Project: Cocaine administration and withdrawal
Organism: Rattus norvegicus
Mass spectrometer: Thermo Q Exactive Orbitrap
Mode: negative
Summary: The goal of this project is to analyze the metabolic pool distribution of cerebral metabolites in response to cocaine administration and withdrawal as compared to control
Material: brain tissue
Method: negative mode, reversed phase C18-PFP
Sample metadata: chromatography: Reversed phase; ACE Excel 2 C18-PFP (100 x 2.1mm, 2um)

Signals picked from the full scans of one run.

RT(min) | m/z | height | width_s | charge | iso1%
0.55 | 233.0 | 7.6e4 | 2 | 1 | 12
0.58 | 259.1 | 1.7e5 | 3 | 1 | 10
0.58 | 133.1 | 7.6e4 | 2 | 1 | 5
0.58 | 117.0 | 3.2e5 | 2 | 1 | 5
0.58 | 147.0 | 2.1e5 | 3 | 1 | 7
0.58 | 356.9 | 1.5e5 | 2 | - | -
0.58 | 390.8 | 1.4e5 | 2 | - | -
0.58 | 343.0 | 1.2e5 | 2 | 1 | 15
0.58 | 454.8 | 7.7e4 | 2 | - | -
0.58 | 440.7 | 6.8e4 | 3 | - | -
0.58 | 472.0 | 5.9e4 | 2 | - | -
0.59 | 96.9 | 8.2e5 | 2 | - | -
0.59 | 145.0 | 7.6e5 | 2 | - | -
0.59 | 171.0 | 5.8e5 | 3 | 1 | 4
0.59 | 268.9 | 5.0e5 | 2 | 1 | 4
0.59 | 292.9 | 4.2e5 | 2 | - | -
0.59 | 366.8 | 3.8e5 | 2 | 1 | 6
0.59 | 101.0 | 2.4e5 | 2 | - | -
0.59 | 300.1 | 2.3e5 | 2 | 1 | 13
0.59 | 397.9 | 2.3e5 | 2 | 1 | 24
0.59 | 174.1 | 1.1e5 | 2 | - | -
0.59 | 242.9 | 8.6e4 | 2 | - | -
0.59 | 495.7 | 7.8e4 | 2 | 1 | 17
0.60 | 430.9 | 7.9e4 | 3 | - | -
0.60 | 188.1 | 5.7e4 | 2 | - | -
0.60 | 336.0 | 5.4e4 | 2 | - | -
0.60 | 672.8 | 4.8e4 | 2 | - | -
0.60 | 238.0 | 2.2e5 | 2 | 1 | 4
0.60 | 518.9 | 1.2e5 | 2 | 1 | 24
0.60 | 280.0 | 1.1e5 | 2 | - | -
0.60 | 378.0 | 7.5e4 | 2 | - | -
0.60 | 659.9 | 4.6e4 | 1 | 1 | 56
0.60 | 800.8 | 4.5e4 | 2 | - | -
0.60 | 475.9 | 4.1e4 | 2 | - | -
0.60 | 616.8 | 4.0e4 | 2 | - | -
0.61 | 333.1 | 1.8e6 | 2 | 1 | 10
0.61 | 146.0 | 1.0e6 | 2 | - | -
0.61 | 140.0 | 5.0e5 | 2 | 1 | 3
0.61 | 258.0 | 2.2e5 | 2 | - | -
0.61 | 281.1 | 1.1e5 | 2 | - | -
0.61 | 157.0 | 9.6e4 | 2 | 1 | 18
0.61 | 287.0 | 9.1e4 | 2 | - | -
0.61 | 561.9 | 9.0e4 | 2 | - | -
0.61 | 604.9 | 8.3e4 | 2 | - | -
0.61 | 421.0 | 8.3e4 | 2 | - | -
0.61 | 132.1 | 7.5e4 | 2 | - | -
0.61 | 745.0 | 7.4e4 | 2 | 1 | 38
0.61 | 102.1 | 6.5e4 | 2 | - | -
0.61 | 702.8 | 5.5e4 | 1 | 1 | 48
0.61 | 928.9 | 5.3e4 | 2 | - | -
0.61 | 228.1 | 5.2e4 | 3 | - | -
0.61 | 567.7 | 4.7e4 | 2 | - | -
0.61 | 843.9 | 4.6e4 | 2 | 1 | 35
0.61 | 463.2 | 4.6e4 | 2 | - | -
0.61 | 241.1 | 4.5e4 | 2 | - | -
0.61 | 604.1 | 4.4e4 | 3 | - | -
0.61 | 244.0 | 7.8e5 | 2 | - | -
0.61 | 323.1 | 1.8e5 | 2 | - | -
0.61 | 469.9 | 1.7e5 | 2 | 1 | 16
0.61 | 329.0 | 1.4e5 | 2 | - | -
0.61 | 464.0 | 1.2e5 | 2 | - | -
0.61 | 426.9 | 1.0e5 | 2 | - | -
0.61 | 565.2 | 9.3e4 | 2 | - | -
0.61 | 793.8 | 7.3e4 | 2 | - | -
0.61 | 829.9 | 7.2e4 | 2 | - | -
0.61 | 835.9 | 7.0e4 | 2 | 1 | 32
0.61 | 652.9 | 5.9e4 | 2 | 1 | 31
0.61 | 506.0 | 5.1e4 | 2 | - | -
0.61 | 646.8 | 5.1e4 | 2 | - | -
0.61 | 548.0 | 4.5e4 | 2 | - | -
0.61 | 515.8 | 4.2e4 | 2 | - | -
0.61 | 154.1 | 4.1e4 | 2 | - | -
0.61 | 193.1 | 3.8e4 | 2 | - | -
0.62 | 195.1 | 8.4e5 | 2 | 1 | 9
0.62 | 218.0 | 2.4e5 | 2 | - | -
0.62 | 165.0 | 2.4e5 | 2 | - | -
0.62 | 220.0 | 8.6e4 | 2 | - | -
0.62 | 541.9 | 4.2e4 | 2 | - | -
0.62 | 788.5 | 3.8e4 | 3 | - | -
0.63 | 135.0 | 1.8e5 | 2 | - | -
0.63 | 606.2 | 1.8e5 | 2 | 1 | 22
0.63 | 307.1 | 5.0e4 | 5 | - | -
0.63 | 447.9 | 4.9e4 | 2 | 1 | 31
0.64 | 124.0 | 6.1e5 | 3 | 1 | 6
0.64 | 245.0 | 1.6e5 | 3 | - | -
0.64 | 104.0 | 1.3e5 | 2 | - | -
0.64 | 236.1 | 1.1e5 | 2 | - | -
0.64 | 229.0 | 7.7e4 | 2 | 1 | 20
0.64 | 361.0 | 6.7e4 | 3 | 1 | 18
0.64 | 131.0 | 6.5e4 | 3 | - | -
0.64 | 271.0 | 5.5e4 | 2 | - | -
0.64 | 224.0 | 5.2e4 | 2 | - | -
0.64 | 292.1 | 4.9e4 | 2 | - | -
0.64 | 628.1 | 4.3e4 | 2 | - | -
0.64 | 314.1 | 4.2e4 | 2 | - | -
0.64 | 377.1 | 4.1e4 | 2 | - | -
0.64 | 208.0 | 4.0e4 | 3 | - | -
0.64 | 383.1 | 3.9e4 | 3 | - | -
0.65 | 214.1 | 7.3e5 | 2 | 1 | 9
0.65 | 88.0 | 1.1e5 | 2 | - | -
